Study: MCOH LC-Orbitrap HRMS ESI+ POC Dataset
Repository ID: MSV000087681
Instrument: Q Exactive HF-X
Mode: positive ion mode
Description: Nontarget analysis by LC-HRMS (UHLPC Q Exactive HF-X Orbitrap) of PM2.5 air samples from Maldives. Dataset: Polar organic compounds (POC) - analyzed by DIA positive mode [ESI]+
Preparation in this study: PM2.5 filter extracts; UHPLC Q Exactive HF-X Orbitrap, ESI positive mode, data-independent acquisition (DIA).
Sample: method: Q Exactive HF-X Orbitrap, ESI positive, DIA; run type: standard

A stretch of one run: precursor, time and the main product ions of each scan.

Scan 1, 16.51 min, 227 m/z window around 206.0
peak_mz = 55.0546 65.0388 78.9992 79.0591 83.0932 91.0595 95.0536 98.9877 100.1156 107.0505
INTENSITY = 24 10 27 12 11 15 14 15 100 15

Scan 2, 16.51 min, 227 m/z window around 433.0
peak_mz = 55.0546 57.0702 67.0544 79.0591 81.0774 83.0931 91.0596 95.0900 100.1156 105.0713
INTENSITY = 100 33 40 28 46 33 33 41 54 28

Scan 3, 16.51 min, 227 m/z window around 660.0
peak_mz = 55.0546 57.0702 67.0545 69.0701 81.0774 83.0932 95.0900 100.1156 182.1543 210.1492
INTENSITY = 35 30 24 26 35 31 36 100 46 30

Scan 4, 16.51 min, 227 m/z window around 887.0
peak_mz = 81.0775 83.0933 86.1035 93.0744 95.0901 97.1048 107.0870 109.1015 121.1015 184.0739
INTENSITY = 78 46 38 39 98 38 40 63 40 100

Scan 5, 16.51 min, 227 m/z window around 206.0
peak_mz = 55.0546 78.9992 79.0591 81.0774 83.0932 91.0595 95.0536 98.9877 100.1156 107.0505
INTENSITY = 31 29 12 12 13 15 15 13 100 15

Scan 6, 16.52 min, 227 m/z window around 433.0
peak_mz = 55.0546 57.0702 67.0545 69.0701 81.0774 83.0932 91.0596 95.0900 100.1156 105.0713
INTENSITY = 100 32 40 29 47 31 35 39 53 29

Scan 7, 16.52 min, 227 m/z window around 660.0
peak_mz = 55.0546 57.0703 67.0545 69.0701 81.0774 83.0932 95.0900 100.1157 182.1544 210.1493
INTENSITY = 34 30 24 27 36 31 37 100 48 30

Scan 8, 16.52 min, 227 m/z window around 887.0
peak_mz = 81.0775 83.0933 86.1035 93.0745 95.0902 97.1048 107.0871 109.1016 121.1016 184.0740
INTENSITY = 74 43 36 37 91 35 37 65 39 100

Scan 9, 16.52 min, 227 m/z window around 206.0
peak_mz = 55.0546 62.9820 78.9992 79.0591 83.0932 91.0596 95.0536 98.9877 100.1156 107.0505
INTENSITY = 30 11 29 12 14 15 14 16 100 17

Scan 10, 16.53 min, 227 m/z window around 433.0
peak_mz = 55.0546 57.0702 67.0545 79.0591 81.0774 83.0932 91.0596 95.0900 100.1156 105.0713
INTENSITY = 100 27 38 28 46 31 32 39 54 29

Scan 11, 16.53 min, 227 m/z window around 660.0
peak_mz = 55.0546 57.0703 67.0545 69.0701 81.0774 83.0932 95.0900 100.1156 182.1543 210.1492
INTENSITY = 32 29 23 27 33 31 35 100 46 30

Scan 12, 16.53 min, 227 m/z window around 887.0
peak_mz = 81.0775 83.0933 91.0597 93.0744 95.0901 97.1048 107.0871 109.1016 121.1016 184.0740
INTENSITY = 69 41 33 36 87 35 40 60 38 100
